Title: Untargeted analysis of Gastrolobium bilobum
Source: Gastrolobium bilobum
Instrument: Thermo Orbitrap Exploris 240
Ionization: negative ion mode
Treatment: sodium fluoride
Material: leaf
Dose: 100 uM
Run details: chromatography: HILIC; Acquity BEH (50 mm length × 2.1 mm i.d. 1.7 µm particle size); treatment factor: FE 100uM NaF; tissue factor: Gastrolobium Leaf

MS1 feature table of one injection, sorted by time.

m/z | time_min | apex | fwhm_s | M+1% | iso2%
355.1584 | 0.02 | 5.7e4 | 1 | - | -
163.9288 | 0.04 | 5.8e4 | 8 | - | -
188.8614 | 0.06 | 5.0e4 | 8 | - | -
93.0079 | 0.07 | 4.4e5 | 1 | - | -
93.0079 | 0.10 | 4.2e5 | 3 | - | -
231.9165 | 0.10 | 5.4e4 | 5 | - | -
221.9029 | 0.10 | 5.2e4 | 9 | - | -
91.0095 | 0.14 | 7.9e4 | 1 | - | -
91.0072 | 0.14 | 3.4e5 | 5 | - | -
320.9966 | 0.14 | 5.0e4 | 1 | - | -
205.8397 | 0.15 | 1.7e5 | 1 | - | -
172.8679 | 0.15 | 8.0e4 | 1 | - | -
136.9098 | 0.15 | 6.4e4 | 2 | - | -
91.0061 | 0.15 | 5.8e5 | 1 | - | -
91.0081 | 0.15 | 3.1e5 | 1 | - | -
207.8368 | 0.15 | 1.5e5 | 1 | - | -
336.8588 | 0.15 | 1.1e5 | 1 | - | -
342.8774 | 0.15 | 8.9e4 | 1 | - | -
91.0114 | 0.15 | 8.3e4 | 2 | - | -
281.9501 | 0.15 | 7.5e4 | 2 | - | -
340.8360 | 0.15 | 5.2e4 | 1 | - | -
129.9364 | 0.15 | 3.9e5 | 1 | 5 | -
98.9490 | 0.15 | 2.6e5 | 1 | - | -
248.9602 | 0.15 | 1.7e5 | 1 | - | -
326.9034 | 0.15 | 1.2e5 | 1 | - | -
367.9066 | 0.15 | 1.1e5 | 1 | - | -
383.8803 | 0.15 | 6.3e4 | 2 | - | -
594.1223 | 0.15 | 5.5e4 | 1 | - | -
348.8591 | 0.15 | 5.2e4 | 3 | - | -
201.9575 | 0.15 | 5.1e4 | 1 | - | -
264.9345 | 0.16 | 8.9e4 | 1 | - | -
385.8735 | 0.16 | 7.3e4 | 1 | - | -
65.2653 | 0.16 | 7.0e4 | 1 | - | -
593.1226 | 0.16 | 6.5e4 | 1 | - | -
147.9470 | 0.16 | 6.2e4 | 2 | - | -
58.6057 | 0.16 | 5.9e4 | 1 | - | -
171.9317 | 0.16 | 5.8e4 | 1 | - | -
683.1724 | 0.16 | 5.1e4 | 0 | - | -
335.8910 | 0.16 | 3.2e5 | 1 | - | -
619.3720 | 0.16 | 2.4e5 | 1 | 47 | -
543.4420 | 0.16 | 2.1e5 | 1 | 41 | -
180.9730 | 0.16 | 1.5e5 | 1 | - | -
115.9207 | 0.16 | 1.5e5 | 3 | - | -
459.3269 | 0.16 | 1.5e5 | 1 | - | -
461.1157 | 0.16 | 1.3e5 | 1 | 37 | -
239.0599 | 0.16 | 1.3e5 | 1 | - | -
218.9635 | 0.16 | 1.2e5 | 1 | - | -
174.9261 | 0.16 | 1.2e5 | 1 | - | -
601.3614 | 0.16 | 1.1e5 | 1 | - | -
331.9326 | 0.16 | 1.1e5 | 1 | - | -
172.9579 | 0.16 | 1.0e5 | 1 | - | -
553.2888 | 0.16 | 8.8e4 | 1 | - | -
681.2966 | 0.16 | 7.5e4 | 1 | - | -
313.0786 | 0.16 | 7.4e4 | 1 | - | -
145.0506 | 0.16 | 5.5e4 | 2 | - | -
250.1449 | 0.16 | 5.3e5 | 1 | 16 | -
129.9758 | 0.16 | 4.9e5 | 1 | - | -
489.3955 | 0.16 | 2.3e5 | 1 | 31 | -
339.2329 | 0.16 | 2.2e5 | 1 | - | -
189.9315 | 0.16 | 1.6e5 | 3 | - | -
223.9085 | 0.16 | 1.4e5 | 1 | - | -
347.9897 | 0.16 | 1.4e5 | 1 | - | -
602.3685 | 0.16 | 1.2e5 | 1 | - | -
505.3326 | 0.16 | 8.0e4 | 1 | - | -
599.3813 | 0.16 | 8.0e4 | 1 | 37 | -
165.0408 | 0.16 | 6.5e4 | 1 | - | -
491.3741 | 0.16 | 5.8e4 | 1 | - | -
194.9058 | 0.16 | 6.4e5 | 2 | - | -
220.1469 | 0.16 | 3.9e5 | 1 | - | -
101.9338 | 0.16 | 2.9e5 | 3 | - | -
171.9469 | 0.16 | 2.5e5 | 1 | - | -
273.8912 | 0.16 | 2.1e5 | 1 | - | -
545.2991 | 0.16 | 2.0e5 | 1 | 33 | -
320.0089 | 0.16 | 1.2e5 | 1 | - | -
195.9058 | 0.16 | 1.1e5 | 1 | - | -
236.0607 | 0.16 | 1.1e5 | 1 | - | -
241.0491 | 0.16 | 1.0e5 | 1 | - | -
102.9319 | 0.16 | 7.9e4 | 2 | - | -
353.2152 | 0.16 | 6.6e4 | 1 | - | -
191.0198 | 0.16 | 6.6e4 | 3 | - | -
236.9529 | 0.16 | 5.7e4 | 3 | - | -
603.3771 | 0.17 | 5.9e5 | 1 | 41 | 11
191.0561 | 0.17 | 4.5e5 | 2 | 12 | -
148.0545 | 0.17 | 1.7e5 | 1 | - | -
264.1605 | 0.17 | 1.4e5 | 1 | - | -
148.0502 | 0.17 | 1.1e5 | 1 | - | -
630.3871 | 0.17 | 7.8e4 | 1 | - | -
521.3558 | 0.17 | 7.8e4 | 1 | - | -
263.1653 | 0.17 | 7.4e4 | 1 | - | -
219.9502 | 0.17 | 7.3e4 | 1 | - | -
157.9313 | 0.17 | 7.3e4 | 2 | - | -
306.1096 | 0.17 | 7.1e4 | 1 | - | -
417.2717 | 0.17 | 6.7e4 | 1 | - | -
158.9755 | 0.17 | 6.4e4 | 3 | - | -
583.3861 | 0.17 | 5.4e5 | 1 | 49 | 10
489.2775 | 0.17 | 4.9e5 | 1 | 33 | 28
495.3691 | 0.17 | 2.5e5 | 1 | 35 | -
277.9079 | 0.17 | 1.4e5 | 1 | - | -
564.3439 | 0.17 | 1.3e5 | 1 | 42 | -
346.1773 | 0.17 | 1.3e5 | 1 | - | -
98.9392 | 0.17 | 1.3e5 | 3 | - | -
63.0440 | 0.17 | 1.2e5 | 1 | - | -
62.9854 | 0.17 | 1.1e5 | 2 | - | -
540.2721 | 0.17 | 1.0e5 | 1 | - | -
66.0098 | 0.17 | 8.0e4 | 3 | - | -
511.3276 | 0.17 | 7.3e4 | 1 | - | -
363.1999 | 0.17 | 6.7e4 | 1 | - | -
259.0303 | 0.17 | 6.3e4 | 1 | - | -
87.0087 | 0.17 | 5.9e4 | 4 | - | -
547.3146 | 0.17 | 5.5e4 | 1 | - | -
103.0037 | 0.17 | 5.1e4 | 1 | - | -
98.9558 | 0.17 | 5.1e4 | 2 | - | -
523.2785 | 0.17 | 5.0e4 | 1 | - | -
382.3328 | 0.17 | 5.6e5 | 1 | 32 | -
311.1687 | 0.17 | 5.5e5 | 1 | 20 | -
257.0345 | 0.17 | 4.2e5 | 1 | - | -
325.1844 | 0.17 | 3.6e5 | 2 | 23 | -
580.3391 | 0.17 | 3.5e5 | 1 | 32 | -
412.1922 | 0.17 | 3.3e5 | 1 | 24 | -
283.2644 | 0.17 | 3.2e5 | 1 | - | -
195.1390 | 0.17 | 2.4e5 | 1 | - | -
395.2441 | 0.17 | 2.0e5 | 1 | - | -
530.0855 | 0.17 | 1.7e5 | 1 | - | -
528.0879 | 0.17 | 1.6e5 | 1 | - | -
216.0878 | 0.17 | 1.6e5 | 1 | - | -
372.3039 | 0.17 | 1.6e5 | 1 | - | -
291.2001 | 0.17 | 1.4e5 | 1 | - | -
265.1479 | 0.17 | 1.3e5 | 2 | - | -
399.3224 | 0.17 | 1.3e5 | 1 | - | -
291.9270 | 0.17 | 1.3e5 | 1 | - | -
346.1199 | 0.17 | 1.3e5 | 1 | - | -
82.9719 | 0.17 | 1.2e5 | 1 | - | -
384.1658 | 0.17 | 1.1e5 | 1 | - | -
556.4584 | 0.17 | 1.0e5 | 1 | - | -
340.1665 | 0.17 | 1.0e5 | 1 | - | -
338.1610 | 0.17 | 9.4e4 | 1 | - | -
353.2010 | 0.17 | 9.3e4 | 1 | - | -
117.9287 | 0.17 | 8.7e4 | 2 | - | -
186.9342 | 0.17 | 7.0e4 | 3 | - | -
369.2084 | 0.17 | 6.5e4 | 1 | - | -
166.9478 | 0.17 | 6.4e4 | 1 | - | -
351.8674 | 0.17 | 5.7e4 | 1 | - | -
270.1351 | 0.17 | 5.6e4 | 2 | - | -
395.1900 | 0.17 | 5.6e4 | 1 | - | -
145.9418 | 0.17 | 5.4e4 | 2 | - | -
374.3006 | 0.17 | 5.4e4 | 1 | - | -
561.2941 | 0.17 | 5.2e4 | 1 | - | -
536.9871 | 0.17 | 6.3e5 | 1 | 25 | 55
223.1340 | 0.17 | 6.0e5 | 1 | 14 | -
297.1531 | 0.17 | 3.5e5 | 1 | 18 | -
383.1900 | 0.17 | 2.5e5 | 1 | 31 | -
534.9893 | 0.17 | 2.5e5 | 1 | 23 | -
379.1948 | 0.17 | 2.0e5 | 1 | 21 | -
291.1350 | 0.17 | 1.9e5 | 1 | - | -
277.1844 | 0.17 | 1.9e5 | 1 | - | -
285.9086 | 0.17 | 1.8e5 | 3 | - | -
440.2237 | 0.17 | 1.7e5 | 1 | 33 | -
63.9926 | 0.17 | 1.6e5 | 2 | - | -
60.7801 | 0.17 | 1.5e5 | 1 | - | -
501.0687 | 0.17 | 1.5e5 | 1 | - | -
503.0666 | 0.17 | 1.5e5 | 1 | - | -
596.3341 | 0.17 | 1.3e5 | 1 | 34 | -
339.2001 | 0.17 | 1.3e5 | 1 | - | -
211.1339 | 0.17 | 1.3e5 | 1 | - | -
78.9189 | 0.17 | 1.2e5 | 1 | - | -
393.1962 | 0.17 | 1.2e5 | 1 | - | -
80.9168 | 0.17 | 1.1e5 | 1 | - | -
194.0822 | 0.17 | 1.1e5 | 1 | - | -
301.1231 | 0.17 | 1.0e5 | 1 | - | -
477.2542 | 0.17 | 9.9e4 | 1 | - | -
437.2560 | 0.17 | 9.6e4 | 1 | - | -
88.0040 | 0.17 | 9.3e4 | 1 | - | -
305.2157 | 0.17 | 9.0e4 | 1 | - | -
332.1045 | 0.17 | 9.0e4 | 1 | - | -
294.1348 | 0.17 | 7.9e4 | 1 | - | -
177.0957 | 0.17 | 6.7e4 | 1 | - | -
332.0126 | 0.17 | 6.2e4 | 1 | - | -
199.0068 | 0.17 | 6.1e4 | 2 | - | -
251.0956 | 0.17 | 5.6e4 | 1 | - | -
225.1496 | 0.17 | 5.6e4 | 1 | - | -
409.2234 | 0.17 | 5.1e4 | 1 | - | -
410.2913 | 0.18 | 3.9e5 | 1 | 19 | -
403.3064 | 0.18 | 3.5e5 | 1 | 28 | -
80.9748 | 0.18 | 3.5e5 | 1 | - | -
393.2778 | 0.18 | 2.9e5 | 1 | - | -
355.1585 | 0.18 | 2.6e5 | 1 | - | -
683.2619 | 0.18 | 2.0e5 | 1 | - | -
564.0061 | 0.18 | 2.0e5 | 1 | 21 | 50
685.2608 | 0.18 | 1.6e5 | 1 | 44 | -
297.2435 | 0.18 | 1.6e5 | 1 | - | -
380.2806 | 0.18 | 1.3e5 | 1 | - | -
386.2824 | 0.18 | 1.1e5 | 1 | - | -
239.9031 | 0.18 | 1.0e5 | 3 | - | -
537.2940 | 0.18 | 1.0e5 | 1 | - | -
540.9820 | 0.18 | 9.5e4 | 1 | - | -
419.2036 | 0.18 | 8.3e4 | 1 | - | -
397.2053 | 0.18 | 6.5e4 | 1 | - | -
317.2124 | 0.18 | 6.3e4 | 1 | - | -
145.9309 | 0.18 | 6.2e4 | 1 | - | -
442.3539 | 0.18 | 6.1e4 | 1 | - | -
280.1190 | 0.18 | 5.8e4 | 1 | - | -
395.2073 | 0.18 | 5.7e4 | 1 | - | -
398.3276 | 0.18 | 4.5e5 | 1 | - | -
443.3129 | 0.18 | 4.1e5 | 1 | 27 | -
397.3072 | 0.18 | 3.9e5 | 1 | 26 | -
395.2916 | 0.18 | 3.1e5 | 1 | 26 | -
277.1446 | 0.18 | 2.7e5 | 1 | - | -
433.2839 | 0.18 | 2.5e5 | 1 | - | -
298.1197 | 0.18 | 2.4e5 | 1 | - | -
457.2643 | 0.18 | 2.0e5 | 1 | 47 | -
400.2625 | 0.18 | 1.6e5 | 1 | - | -
355.1761 | 0.18 | 1.6e5 | 2 | - | -
284.0452 | 0.18 | 1.4e5 | 1 | - | -
377.1972 | 0.18 | 1.4e5 | 1 | - | -
68.9958 | 0.18 | 1.3e5 | 3 | - | -
396.3120 | 0.18 | 1.3e5 | 1 | - | -
395.2754 | 0.18 | 1.2e5 | 1 | - | -
562.0079 | 0.18 | 1.2e5 | 1 | - | -
165.0192 | 0.18 | 1.2e5 | 2 | - | -
435.2817 | 0.18 | 1.1e5 | 1 | - | -
341.1971 | 0.18 | 1.1e5 | 1 | - | -
171.0663 | 0.18 | 9.5e4 | 2 | - | -
341.2333 | 0.18 | 9.5e4 | 1 | - | -
177.0920 | 0.18 | 7.5e4 | 1 | - | -
434.3045 | 0.18 | 6.2e4 | 1 | - | -
295.2280 | 0.18 | 6.0e4 | 1 | - | -
466.3652 | 0.18 | 5.5e4 | 1 | - | -
451.2737 | 0.18 | 5.0e4 | 2 | - | -
460.3032 | 0.18 | 4.0e5 | 1 | 28 | -
325.1661 | 0.18 | 2.9e5 | 1 | - | -
420.2889 | 0.18 | 2.8e5 | 2 | - | -
413.3020 | 0.18 | 1.8e5 | 1 | - | -
376.2623 | 0.18 | 1.8e5 | 1 | - | -
181.0142 | 0.18 | 1.8e5 | 1 | - | -
280.1553 | 0.18 | 1.5e5 | 1 | - | -
335.8910 | 0.18 | 1.3e5 | 1 | - | -
432.2718 | 0.18 | 1.3e5 | 1 | - | -
179.9983 | 0.18 | 1.1e5 | 1 | - | -
263.9466 | 0.18 | 9.9e4 | 1 | - | -
327.1632 | 0.18 | 9.0e4 | 1 | - | -
386.2923 | 0.18 | 8.9e4 | 1 | - | -
301.1117 | 0.18 | 8.0e4 | 1 | - | -
446.2224 | 0.18 | 7.8e4 | 1 | - | -
187.0976 | 0.18 | 7.8e4 | 2 | - | -
441.2975 | 0.18 | 7.6e4 | 1 | - | -
234.0255 | 0.18 | 6.8e4 | 1 | - | -
143.9021 | 0.18 | 6.8e4 | 1 | - | -
323.2230 | 0.18 | 6.6e4 | 1 | - | -
456.3346 | 0.18 | 5.9e4 | 1 | - | -
317.1762 | 0.18 | 5.9e4 | 1 | - | -
257.9132 | 0.18 | 5.3e4 | 2 | - | -
465.2923 | 0.18 | 5.0e4 | 1 | - | -
418.2733 | 0.18 | 4.6e5 | 1 | 35 | 28
427.2815 | 0.18 | 3.9e5 | 1 | 25 | -
239.0925 | 0.18 | 2.7e5 | 1 | - | -
152.0353 | 0.18 | 1.8e5 | 1 | - | -
353.1609 | 0.18 | 1.6e5 | 1 | - | -
300.0403 | 0.18 | 1.4e5 | 1 | - | -
439.3066 | 0.18 | 1.1e5 | 1 | - | -
458.2880 | 0.18 | 8.5e4 | 1 | - | -
399.2507 | 0.18 | 7.0e4 | 1 | - | -
213.8798 | 0.18 | 6.4e4 | 1 | - | -
144.9918 | 0.18 | 6.2e4 | 5 | - | -
270.0345 | 0.18 | 6.0e4 | 1 | - | -
171.8315 | 0.18 | 6.0e4 | 1 | - | -
387.2869 | 0.18 | 5.6e4 | 1 | - | -
357.1557 | 0.18 | 5.5e4 | 2 | - | -
371.1712 | 0.18 | 5.5e4 | 1 | - | -
275.1654 | 0.18 | 5.4e4 | 1 | - | -
485.3490 | 0.18 | 5.1e4 | 1 | - | -
403.2813 | 0.18 | 2.2e5 | 1 | - | -
384.2149 | 0.18 | 2.1e5 | 1 | - | -
293.1508 | 0.18 | 2.0e5 | 1 | - | -
281.1395 | 0.18 | 1.8e5 | 1 | - | -
220.0979 | 0.18 | 1.4e5 | 1 | - | -
364.2858 | 0.18 | 1.3e5 | 1 | - | -
385.2346 | 0.18 | 1.2e5 | 1 | - | -
165.0305 | 0.18 | 1.1e5 | 1 | - | -
371.1533 | 0.18 | 7.3e4 | 1 | - | -
395.1754 | 0.18 | 5.7e4 | 1 | - | -
469.3174 | 0.18 | 5.7e4 | 1 | - | -
434.2684 | 0.18 | 5.7e4 | 2 | - | -
244.0979 | 0.18 | 5.3e4 | 1 | - | -
473.2827 | 0.19 | 6.0e5 | 1 | 33 | 6
138.0197 | 0.19 | 5.1e5 | 1 | - | -
421.1418 | 0.19 | 4.4e5 | 1 | 29 | 28
501.2690 | 0.19 | 4.0e5 | 1 | 24 | -
311.1503 | 0.19 | 3.7e5 | 1 | - | -
385.2959 | 0.19 | 3.5e5 | 1 | - | -
448.1604 | 0.19 | 2.3e5 | 0 | - | -
117.0193 | 0.19 | 1.9e5 | 3 | - | -
309.2074 | 0.19 | 1.7e5 | 1 | - | -
295.1553 | 0.19 | 1.7e5 | 1 | - | -
411.3482 | 0.19 | 1.5e5 | 1 | - | -
249.9423 | 0.19 | 1.1e5 | 2 | - | -
249.1497 | 0.19 | 1.1e5 | 1 | - | -
165.9790 | 0.19 | 1.1e5 | 1 | - | -
297.2071 | 0.19 | 9.9e4 | 1 | - | -
455.2636 | 0.19 | 9.4e4 | 1 | - | -
327.1814 | 0.19 | 9.3e4 | 1 | - | -
491.2400 | 0.19 | 9.1e4 | 1 | - | -
281.1760 | 0.19 | 9.1e4 | 1 | - | -
341.1606 | 0.19 | 8.1e4 | 1 | - | -
197.0205 | 0.19 | 7.9e4 | 1 | - | -
426.2862 | 0.19 | 7.4e4 | 1 | - | -
453.3588 | 0.19 | 6.9e4 | 1 | - | -
307.1556 | 0.19 | 6.8e4 | 1 | - | -
202.0724 | 0.19 | 5.3e4 | 1 | - | -
225.0770 | 0.19 | 5.0e4 | 1 | - | -
311.2229 | 0.19 | 3.9e5 | 1 | 20 | -
271.2279 | 0.19 | 3.6e5 | 1 | 13 | -
403.2083 | 0.19 | 2.8e5 | 1 | 29 | 33
325.2021 | 0.19 | 1.9e5 | 1 | - | -
283.1916 | 0.19 | 1.8e5 | 1 | - | -
377.2293 | 0.19 | 1.7e5 | 1 | - | -
241.1445 | 0.19 | 1.6e5 | 2 | - | -
321.1396 | 0.19 | 1.6e5 | 1 | - | -
518.2591 | 0.19 | 1.4e5 | 1 | - | -
444.2969 | 0.19 | 1.4e5 | 1 | - | -
400.2715 | 0.19 | 1.3e5 | 1 | - | -
238.0721 | 0.19 | 1.3e5 | 1 | - | -
394.2195 | 0.19 | 1.2e5 | 1 | - | -
299.2228 | 0.19 | 1.2e5 | 1 | - | -
442.2811 | 0.19 | 1.1e5 | 1 | - | -
335.2233 | 0.19 | 9.4e4 | 1 | - | -
349.8671 | 0.19 | 9.3e4 | 2 | - | -
313.1655 | 0.19 | 9.1e4 | 1 | - | -
325.1293 | 0.19 | 8.4e4 | 1 | - | -
169.0506 | 0.19 | 8.3e4 | 1 | - | -
210.0773 | 0.19 | 8.0e4 | 1 | - | -
297.1707 | 0.19 | 7.8e4 | 1 | - | -
311.1140 | 0.19 | 7.6e4 | 1 | - | -
285.2437 | 0.19 | 7.2e4 | 1 | - | -
385.2022 | 0.19 | 6.7e4 | 1 | - | -
297.1350 | 0.19 | 6.4e4 | 1 | - | -
323.1877 | 0.19 | 6.4e4 | 2 | - | -
283.1552 | 0.19 | 6.4e4 | 2 | - | -
371.2442 | 0.19 | 5.9e4 | 1 | - | -
182.0458 | 0.19 | 5.8e4 | 1 | - | -
390.2419 | 0.19 | 5.5e4 | 1 | - | -
391.2005 | 0.19 | 5.3e4 | 1 | - | -
267.1602 | 0.19 | 5.1e4 | 1 | - | -
430.2271 | 0.19 | 5.7e5 | 1 | 24 | -
309.1708 | 0.19 | 3.9e5 | 1 | 23 | -
240.1606 | 0.19 | 3.8e5 | 1 | 17 | -
432.3334 | 0.19 | 3.7e5 | 1 | - | -
121.0295 | 0.19 | 3.2e5 | 1 | - | -
418.2196 | 0.19 | 2.6e5 | 1 | - | -
313.2386 | 0.19 | 2.1e5 | 2 | 23 | -
417.2608 | 0.19 | 1.6e5 | 1 | - | -
425.3273 | 0.19 | 1.5e5 | 1 | 32 | -
255.1602 | 0.19 | 1.3e5 | 1 | - | -
180.8997 | 0.19 | 1.2e5 | 1 | - | -
449.2793 | 0.19 | 1.1e5 | 1 | - | -
384.2755 | 0.19 | 1.0e5 | 1 | - | -
401.2296 | 0.19 | 1.0e5 | 1 | - | -
422.3045 | 0.19 | 9.9e4 | 1 | - | -
257.1395 | 0.19 | 9.7e4 | 1 | - | -
434.2146 | 0.19 | 8.2e4 | 1 | - | -
285.1168 | 0.19 | 8.2e4 | 1 | - | -
327.2541 | 0.19 | 7.6e4 | 1 | - | -
267.9528 | 0.19 | 6.8e4 | 4 | - | -
351.2195 | 0.19 | 6.5e4 | 3 | - | -
455.3742 | 0.19 | 5.7e4 | 1 | - | -
357.2289 | 0.19 | 5.4e4 | 1 | - | -
446.3125 | 0.19 | 5.5e5 | 1 | - | -
274.1773 | 0.19 | 5.5e5 | 1 | - | -
320.1828 | 0.19 | 5.3e5 | 1 | 19 | -
433.3278 | 0.19 | 4.9e5 | 1 | 25 | -
416.3383 | 0.19 | 4.5e5 | 1 | 28 | -
476.2979 | 0.19 | 3.7e5 | 1 | 27 | -
449.3238 | 0.19 | 3.2e5 | 1 | 30 | -
299.1499 | 0.19 | 3.1e5 | 1 | - | -
209.1548 | 0.19 | 3.0e5 | 1 | - | -
200.1041 | 0.19 | 2.5e5 | 1 | - | -
310.1542 | 0.19 | 1.9e5 | 1 | - | -
406.3096 | 0.19 | 1.3e5 | 1 | - | -
499.1721 | 0.19 | 1.1e5 | 1 | - | -
443.2767 | 0.19 | 1.0e5 | 2 | - | -
401.2660 | 0.19 | 1.0e5 | 1 | - | -
241.0390 | 0.19 | 9.7e4 | 1 | - | -
422.2861 | 0.19 | 9.3e4 | 2 | - | -
287.0445 | 0.19 | 8.6e4 | 1 | - | -
312.1526 | 0.19 | 8.0e4 | 1 | - | -
203.1038 | 0.19 | 7.8e4 | 1 | - | -
227.0590 | 0.19 | 6.8e4 | 5 | - | -
427.3432 | 0.19 | 6.4e4 | 1 | - | -
374.2182 | 0.19 | 5.7e4 | 1 | - | -
219.0986 | 0.20 | 6.2e5 | 1 | - | -
165.0557 | 0.20 | 5.5e5 | 1 | - | -
99.0199 | 0.20 | 3.3e5 | 1 | - | -
427.2452 | 0.20 | 1.4e5 | 0 | - | -
399.2181 | 0.20 | 9.6e4 | 1 | - | -
421.2924 | 0.20 | 8.7e4 | 1 | - | -
199.0612 | 0.20 | 8.2e4 | 2 | - | -
495.2954 | 0.20 | 6.3e4 | 1 | - | -
407.1694 | 0.20 | 5.6e4 | 1 | - | -
176.0353 | 0.20 | 5.2e4 | 1 | - | -
436.2833 | 0.20 | 2.4e5 | 1 | 25 | 29
356.1712 | 0.20 | 1.4e5 | 1 | - | -
